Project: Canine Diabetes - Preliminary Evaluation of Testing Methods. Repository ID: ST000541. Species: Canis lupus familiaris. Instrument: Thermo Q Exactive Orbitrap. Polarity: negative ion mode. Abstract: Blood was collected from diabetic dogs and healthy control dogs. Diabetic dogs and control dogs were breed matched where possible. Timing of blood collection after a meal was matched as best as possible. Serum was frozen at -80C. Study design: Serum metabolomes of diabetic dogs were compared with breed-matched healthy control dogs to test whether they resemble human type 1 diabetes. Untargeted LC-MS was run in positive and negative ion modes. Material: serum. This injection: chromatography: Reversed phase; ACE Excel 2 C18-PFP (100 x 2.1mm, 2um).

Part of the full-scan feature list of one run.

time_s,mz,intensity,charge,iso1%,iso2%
8,124.004,2.8e4,-,-,-
9,92.025,4.2e5,1,6,-
9,138.031,1.2e5,-,-,-
9,100.988,7.3e4,-,-,-
9,115.999,6.8e4,-,-,-
9,199.805,6.4e4,-,-,-
9,113.024,5.5e4,-,-,-
9,149.009,5.1e4,-,-,-
9,207.837,3.4e4,-,-,-
9,201.015,3.4e4,-,-,-
9,110.025,5.5e4,-,-,-
9,97.004,5.3e4,-,-,-
9,127.999,4.1e4,-,-,-
10,231.955,5.3e4,-,-,-
11,137.981,3.7e4,-,-,-
12,100.988,8.0e4,-,-,-
12,132.970,4.7e4,-,-,-
12,101.975,3.8e4,-,-,-
13,103.015,1.4e5,-,-,-
13,257.819,6.2e4,-,-,-
13,189.999,3.8e4,-,-,-
13,112.999,2.1e5,-,-,-
13,89.024,1.0e5,-,-,-
13,255.822,6.5e4,-,-,-
13,115.015,5.0e4,-,-,-
14,99.008,4.3e4,-,-,-
14,88.901,3.4e4,-,-,-
15,208.947,4.1e4,-,-,-
15,312.895,3.1e4,-,-,-
16,88.965,1.5e5,-,-,-
16,92.974,4.6e4,-,-,-
16,153.947,4.5e4,-,-,-
17,87.008,2.6e5,-,-,-
18,100.988,9.2e4,-,-,-
18,118.987,4.8e4,-,-,-
18,103.040,4.3e4,-,-,-
18,93.008,5.4e4,-,-,-
19,160.918,6.1e4,-,-,-
22,75.008,1.2e5,-,-,-
22,92.007,1.2e5,-,-,-
22,100.988,8.8e4,-,-,-
23,96.969,3.6e5,-,-,-
23,148.955,9.3e4,-,-,-
23,238.892,3.5e4,-,-,-
23,117.986,1.5e5,-,-,-
23,89.075,7.0e4,-,-,-
23,176.936,6.5e4,-,-,-
23,88.899,5.1e4,-,-,-
24,178.983,1.7e5,1,4,-
24,133.014,1.2e5,-,-,-
25,138.965,4.9e4,-,-,-
27,90.992,3.5e5,-,-,-
28,100.988,9.3e4,-,-,-
28,196.921,7.7e4,-,-,-
29,89.010,1.6e5,-,-,-
29,186.965,1.4e5,-,-,-
31,134.994,1.5e5,-,-,-
31,246.970,3.7e4,-,-,-
31,260.897,3.0e4,-,-,-
32,322.898,2.0e5,-,-,-
32,89.075,7.2e4,-,-,-
32,88.899,4.3e4,-,-,-
33,232.903,3.1e5,-,-,-
33,232.974,1.3e5,-,-,-
33,204.980,1.2e5,-,-,-
33,222.936,1.1e5,-,-,-
33,132.995,6.1e4,-,-,-
33,231.978,3.8e4,-,-,-
33,270.929,3.7e4,-,-,-
34,188.913,2.8e5,1,6,-
34,298.917,2.7e5,1,18,7
34,88.966,1.7e5,-,-,-
34,197.808,1.4e5,-,-,-
34,195.811,1.2e5,-,-,-
34,199.805,7.1e4,-,-,-
34,207.837,6.0e4,-,-,-
34,205.840,5.7e4,-,-,-
34,278.980,4.5e4,-,-,-
34,266.945,3.9e4,-,-,-
34,168.949,3.8e4,-,-,-
35,204.957,1.2e5,-,-,-
35,230.937,6.9e4,-,-,-
35,230.955,5.4e4,-,-,-
35,310.917,2.8e4,-,-,-
35,164.927,4.4e5,-,-,-
35,206.973,3.5e5,1,5,-
35,216.930,2.7e5,-,-,-
35,256.955,1.6e5,1,5,-
35,150.963,9.7e4,-,-,-
35,148.967,8.3e4,-,-,-
35,130.984,7.5e4,-,-,-
35,376.888,5.5e4,-,-,-
35,254.940,4.5e4,-,-,-
35,308.931,4.3e4,-,-,-
35,252.907,4.3e4,-,-,-
35,136.863,4.2e4,-,-,-
35,420.879,4.0e4,-,-,-
35,118.966,3.9e4,-,-,-
35,130.966,3.2e4,-,-,-
35,203.983,3.1e4,-,-,-
35,162.912,2.9e4,-,-,-
36,418.903,3.2e5,-,-,-
36,284.918,1.5e5,-,-,-
36,330.924,9.0e4,-,-,-
36,328.908,7.2e4,-,-,-
36,286.934,6.7e4,-,-,-
36,224.951,5.6e4,-,-,-
36,198.923,3.9e4,-,-,-
37,128.980,2.8e5,-,-,-
37,150.983,2.6e5,-,-,-
37,114.936,2.2e5,-,-,-
37,226.966,2.1e5,1,14,-
37,340.937,1.7e5,-,-,-
37,294.953,1.6e5,-,-,-
37,178.957,1.5e5,-,-,-
37,184.970,9.6e4,-,-,-
37,222.947,9.1e4,-,-,-
37,440.887,8.0e4,-,-,-
37,172.970,7.4e4,-,-,-
37,211.981,6.8e4,-,-,-
37,326.903,5.7e4,-,-,-
37,356.906,5.4e4,-,-,-
37,218.970,3.5e4,-,-,-
37,296.949,3.3e4,-,-,-
38,516.878,3.0e5,-,-,-
38,378.889,1.3e5,-,-,-
38,380.929,1.2e5,-,-,-
38,244.929,8.7e4,-,-,-
38,140.981,7.1e4,-,-,-
38,155.991,6.7e4,-,-,-
38,199.981,6.6e4,-,-,-
39,128.960,2.1e5,-,-,-
39,113.981,1.2e5,-,-,-
39,236.916,2.0e5,-,-,-
41,164.910,4.3e5,-,-,-
41,224.819,4.1e5,-,-,-
41,234.848,3.8e5,-,-,-
41,798.414,3.6e5,-,-,-
41,458.697,3.0e5,-,-,-
41,556.597,2.6e5,-,-,-
41,790.429,2.6e5,-,-,-
42,156.878,4.0e5,-,-,-
42,618.551,3.2e5,-,-,-
42,148.944,1.7e5,-,-,-
42,132.868,1.2e5,-,-,-
43,166.860,4.4e5,-,-,-
43,170.855,2.2e5,-,-,-
44,160.038,4.5e5,-,-,-
44,126.003,1.6e5,-,-,-
44,73.029,6.2e4,-,-,-
44,99.008,4.5e5,-,-,-
44,100.016,4.4e5,-,-,-
44,127.004,4.1e5,-,-,-
44,365.090,3.8e5,-,-,-
44,132.030,3.3e5,-,-,-
44,146.994,1.9e5,-,-,-
44,111.009,1.8e5,-,-,-
44,167.011,1.2e5,-,-,-
45,382.104,4.6e5,-,-,-
45,547.168,4.4e5,-,-,-
45,141.019,4.3e5,-,-,-
45,187.038,3.2e5,-,-,-
45,162.040,2.4e5,-,-,-
45,79.956,2.0e5,-,-,-
45,185.004,1.4e5,-,-,-
45,253.010,1.2e5,-,-,-
45,294.069,4.5e5,-,-,-
45,256.966,3.6e5,-,-,-
45,126.922,3.2e5,-,-,-
45,242.052,2.5e5,-,-,-
45,305.055,2.3e5,-,-,-
45,146.867,2.1e5,-,-,-
45,118.027,2.0e5,-,-,-
46,131.999,3.8e5,-,-,-
46,242.079,3.7e5,-,-,-
46,156.895,3.3e5,-,-,-
46,201.966,3.1e5,-,-,-
46,187.120,2.7e5,-,-,-
46,94.980,2.2e5,-,-,-
46,178.815,1.6e5,-,-,-
46,205.083,1.6e5,-,-,-
47,139.007,4.5e5,-,-,-
47,116.046,4.4e5,-,-,-
47,307.115,4.4e5,-,-,-
47,172.073,4.4e5,-,-,-
47,218.078,4.2e5,-,-,-
47,221.997,3.8e5,-,-,-
47,335.024,1.9e5,-,-,-
47,187.019,1.9e5,-,-,-
47,221.951,1.5e5,-,-,-
47,182.950,1.4e5,-,-,-
47,242.042,4.4e5,-,-,-
47,164.836,4.3e5,-,-,-
47,201.802,4.1e5,-,-,-
47,245.043,3.9e5,-,-,-
47,333.059,2.9e5,-,-,-
47,154.919,2.3e5,-,-,-
47,253.049,1.7e5,-,-,-
47,247.007,1.5e5,-,-,-
47,74.961,1.3e5,-,-,-
